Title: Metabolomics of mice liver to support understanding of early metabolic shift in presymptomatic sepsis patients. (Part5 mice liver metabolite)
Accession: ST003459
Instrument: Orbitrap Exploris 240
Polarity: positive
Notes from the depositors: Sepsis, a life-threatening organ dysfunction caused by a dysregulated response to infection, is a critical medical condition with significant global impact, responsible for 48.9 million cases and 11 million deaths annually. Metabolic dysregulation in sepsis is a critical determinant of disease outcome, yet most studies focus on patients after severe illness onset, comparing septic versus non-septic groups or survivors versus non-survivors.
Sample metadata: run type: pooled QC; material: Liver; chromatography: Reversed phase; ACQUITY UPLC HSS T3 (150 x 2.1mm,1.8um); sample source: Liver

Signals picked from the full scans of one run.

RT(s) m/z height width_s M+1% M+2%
276 345.002 4.1e5 3 11 -
276 133.050 3.6e5 2 - -
276 468.220 3.2e5 3 26 -
276 215.139 2.0e5 3 - -
276 444.926 1.8e5 3 - -
276 392.916 1.4e5 3 - -
276 154.123 1.3e5 3 - -
277 150.058 3.2e5 3 10 -
277 217.118 2.2e5 3 - -
277 112.051 2.1e5 5 - -
277 402.246 1.5e5 3 - -
278 90.055 5.8e5 3 - -
278 219.097 2.9e5 3 - -
278 292.143 2.4e5 3 - -
278 241.080 2.4e5 3 - -
278 130.050 2.3e5 3 - -
278 277.103 2.0e5 4 - -
278 248.653 1.5e5 2 - -
278 215.103 3.6e5 4 - -
278 222.656 2.2e5 3 - -
278 331.234 2.0e5 2 - -
279 278.117 7.8e5 3 11 -
279 232.129 4.6e5 3 - -
279 214.119 3.8e5 3 - -
279 261.090 1.5e5 3 - -
280 86.060 1.9e5 4 - -
280 338.075 8.5e5 3 - -
280 288.659 4.0e5 3 - -
280 495.256 4.0e5 2 29 -
280 576.310 3.2e5 3 - -
280 196.181 3.1e5 3 - -
280 383.138 2.9e5 3 - -
280 282.142 2.9e5 2 - -
280 147.076 2.1e5 3 - -
280 586.849 1.8e5 2 - -
280 210.112 1.8e5 8 - -
280 373.256 1.5e5 3 - -
281 204.134 1.2e6 3 - -
281 327.682 2.5e5 2 - -
281 235.129 1.9e5 3 - -
282 359.204 4.2e5 3 - -
282 291.648 3.0e5 3 - -
282 582.288 2.4e5 3 - -
282 265.085 1.6e5 3 - -
282 252.123 1.4e5 16 - -
282 303.166 4.0e5 3 - -
282 222.656 2.0e5 3 - -
282 325.148 1.7e5 3 - -
282 96.044 1.6e5 34 - -
282 250.144 1.4e5 8 - -
283 307.025 1.1e6 3 12 52
283 124.053 1.1e6 3 - -
283 260.197 7.7e5 3 13 -
283 299.693 7.6e5 3 27 -
283 347.028 2.3e5 3 - -
283 202.004 2.0e5 4 - -
283 119.959 1.8e5 26 - -
283 79.042 1.8e5 3 - -
283 222.980 1.6e5 3 - -
283 145.037 1.4e5 3 - -
283 240.991 1.3e5 3 - -
284 306.166 1.4e5 3 - -
284 279.137 1.3e5 4 - -
285 215.139 8.6e5 4 15 -
285 251.106 4.7e5 3 - -
285 90.055 1.7e5 4 - -
285 420.202 1.5e5 3 - -
285 145.049 1.4e5 4 - -
285 269.161 1.9e5 3 - -
285 374.240 1.6e5 3 - -
286 500.319 3.3e5 3 54 -
287 219.712 1.3e6 3 23 -
287 267.134 6.9e5 3 14 -
287 443.801 6.5e5 3 45 -
287 380.209 2.9e5 3 - -
287 296.203 2.6e5 3 38 -
287 265.182 2.0e5 2 - -
287 324.195 1.5e5 2 - -
287 300.084 6.7e5 3 - -
287 377.197 5.3e5 3 16 -
287 166.072 2.5e5 3 - -
287 211.033 2.2e5 3 - -
287 427.230 2.1e5 2 - -
287 286.187 2.0e5 3 - -
287 202.107 2.0e5 3 - -
287 479.757 1.9e5 3 - -
287 159.065 1.5e5 4 - -
288 303.145 1.1e6 3 17 -
288 233.113 7.3e5 3 - -
288 69.045 4.6e5 13 - -
288 278.676 2.4e5 2 - -
288 112.051 1.3e5 3 - -
289 339.059 1.3e6 3 10 -
289 118.086 9.2e5 7 - -
289 114.055 3.9e5 3 - -
289 488.265 3.3e5 3 46 -
289 126.066 2.3e5 3 - -
289 97.028 2.1e5 3 - -
289 227.032 1.2e5 3 - -
289 408.711 1.0e6 3 37 -
